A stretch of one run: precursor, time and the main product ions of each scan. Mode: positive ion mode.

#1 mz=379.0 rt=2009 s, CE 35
Peak m/z | I(rel)
310.0 | 34
311.0 | 100

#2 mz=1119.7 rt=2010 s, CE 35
Peak m/z | I(rel)
471.4 | 92
863.6 | 95
894.7 | 100
898.6 | 34
1058.4 | 21
1076.1 | 82
1101.7 | 44

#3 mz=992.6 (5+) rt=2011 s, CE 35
Peak m/z | I(rel)
765.1 | 62
821.3 | 64
949.2 | 53
1048.4 | 72
1065.0 | 57
1105.3 | 100
1107.6 | 79
1144.9 | 48
1235.9 | 46
1376.6 | 82

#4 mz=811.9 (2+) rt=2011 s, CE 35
Peak m/z | I(rel)
680.2 | 28
681.0 | 34
723.5 | 12
737.2 | 100
737.9 | 18
788.9 | 19
794.0 | 9
1165.5 | 9
1166.5 | 13
1223.6 | 7

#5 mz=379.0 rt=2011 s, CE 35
Peak m/z | I(rel)
310.1 | 44
311.0 | 100

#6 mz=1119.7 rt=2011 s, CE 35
Peak m/z | I(rel)
423.1 | 33
502.3 | 51
665.1 | 49
895.7 | 26
978.7 | 100
1021.4 | 31

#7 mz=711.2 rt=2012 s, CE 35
Peak m/z | I(rel)
329.1 | 5
344.0 | 11
353.0 | 7
359.1 | 100

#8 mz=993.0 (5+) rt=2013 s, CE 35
Peak m/z | I(rel)
700.8 | 28
764.4 | 45
944.6 | 32
949.1 | 55
1048.3 | 43
1104.9 | 100
1107.6 | 60
1145.0 | 47
1274.0 | 32
1377.1 | 35

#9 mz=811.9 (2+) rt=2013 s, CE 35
Peak m/z | I(rel)
666.7 | 17
680.3 | 30
681.0 | 50
723.4 | 14
736.7 | 37
737.5 | 100
789.0 | 24
794.0 | 11
1165.6 | 12
1166.5 | 12

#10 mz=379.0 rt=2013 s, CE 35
Peak m/z | I(rel)
310.0 | 31
311.0 | 100

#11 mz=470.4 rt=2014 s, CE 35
Peak m/z | I(rel)
278.2 | 30
302.3 | 55
339.9 | 27
342.4 | 35
381.8 | 27
403.3 | 42
409.0 | 30
429.4 | 51
452.1 | 100
453.0 | 28

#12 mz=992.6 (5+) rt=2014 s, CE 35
Peak m/z | I(rel)
487.8 | 61
660.4 | 39
812.4 | 29
817.5 | 87
829.3 | 91
906.9 | 64
911.4 | 93
917.4 | 54
1048.1 | 100
1366.7 | 23

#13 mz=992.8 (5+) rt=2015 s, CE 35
Peak m/z | I(rel)
700.8 | 45
755.9 | 47
764.6 | 28
821.4 | 28
918.3 | 29
934.9 | 36
1049.4 | 29
1104.7 | 100
1107.1 | 71
1274.1 | 41

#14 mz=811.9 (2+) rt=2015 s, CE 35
Peak m/z | I(rel)
680.1 | 31
680.9 | 57
723.4 | 13
736.6 | 45
737.3 | 100
737.9 | 24
789.0 | 28
794.1 | 20
1165.6 | 16
1166.6 | 19

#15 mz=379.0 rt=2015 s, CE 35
Peak m/z | I(rel)
310.0 | 28
310.9 | 100

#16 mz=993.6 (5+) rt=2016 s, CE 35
Peak m/z | I(rel)
764.7 | 54
821.4 | 45
949.3 | 50
1048.4 | 63
1049.2 | 44
1105.0 | 82
1105.7 | 100
1107.8 | 84
1274.4 | 81
1376.9 | 49

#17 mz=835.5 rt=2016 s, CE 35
Peak m/z | I(rel)
548.0 | 28
696.4 | 60
739.2 | 18
752.7 | 81
753.4 | 13
794.3 | 34
794.9 | 24
803.0 | 100
803.6 | 44
818.0 | 42

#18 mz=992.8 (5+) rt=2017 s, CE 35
Peak m/z | I(rel)
764.7 | 56
821.2 | 41
911.9 | 47
944.9 | 56
949.2 | 46
1048.2 | 64
1104.9 | 100
1107.3 | 70
1236.1 | 45
1376.6 | 45

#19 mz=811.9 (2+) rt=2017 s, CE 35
Peak m/z | I(rel)
667.0 | 17
680.5 | 82
723.4 | 26
736.6 | 32
737.3 | 100
737.9 | 23
788.9 | 21
794.0 | 15
1165.6 | 15
1166.5 | 18

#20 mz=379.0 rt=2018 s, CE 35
Peak m/z | I(rel)
310.1 | 43
311.0 | 100

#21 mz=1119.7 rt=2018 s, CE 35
Peak m/z | I(rel)
795.6 | 23
846.9 | 7
888.6 | 6
920.6 | 29
957.3 | 100
1102.5 | 7

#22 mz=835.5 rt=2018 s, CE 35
Peak m/z | I(rel)
696.3 | 34
696.9 | 20
752.9 | 79
793.8 | 18
794.7 | 33
798.6 | 22
803.1 | 100
813.3 | 14
817.6 | 51
818.4 | 16

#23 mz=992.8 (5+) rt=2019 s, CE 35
Peak m/z | I(rel)
700.6 | 37
821.2 | 41
949.1 | 38
1048.1 | 39
1048.9 | 41
1104.9 | 100
1107.4 | 57
1144.9 | 39
1274.0 | 41
1377.1 | 41

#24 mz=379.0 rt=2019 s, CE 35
Peak m/z | I(rel)
310.0 | 33
311.0 | 100

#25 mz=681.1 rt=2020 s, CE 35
Peak m/z | I(rel)
314.2 | 17
329.1 | 100
353.0 | 4

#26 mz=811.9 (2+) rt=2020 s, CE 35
Peak m/z | I(rel)
666.8 | 6
680.2 | 21
681.0 | 36
723.6 | 12
737.1 | 100
738.0 | 17
789.0 | 19
794.5 | 7
1165.6 | 7
1166.5 | 14

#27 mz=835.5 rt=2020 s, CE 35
Peak m/z | I(rel)
696.2 | 91
752.6 | 82
753.7 | 48
779.3 | 17
794.6 | 70
802.9 | 100
803.5 | 91
817.6 | 35
826.1 | 35
826.7 | 19

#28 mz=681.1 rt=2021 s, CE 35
Peak m/z | I(rel)
314.1 | 16
329.1 | 100

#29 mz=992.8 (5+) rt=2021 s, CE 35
Peak m/z | I(rel)
764.6 | 62
944.7 | 51
949.2 | 53
1048.3 | 86
1105.0 | 96
1107.3 | 86
1188.9 | 55
1235.9 | 67
1274.0 | 54
1376.8 | 100

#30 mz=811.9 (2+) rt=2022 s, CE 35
Peak m/z | I(rel)
666.9 | 15
680.2 | 27
680.9 | 45
723.4 | 9
736.7 | 36
737.4 | 100
788.8 | 17
794.1 | 10
1165.5 | 9
1166.5 | 14

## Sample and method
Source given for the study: Spinacia oleracea
Mass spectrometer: LTQ-FT (Thermo Fisher Scientific)
Run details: organism: Spinacia oleracea; cultivar: Nihon; tissue: leaf
Dataset: Comparison of leaf metabolites among spinach varieties
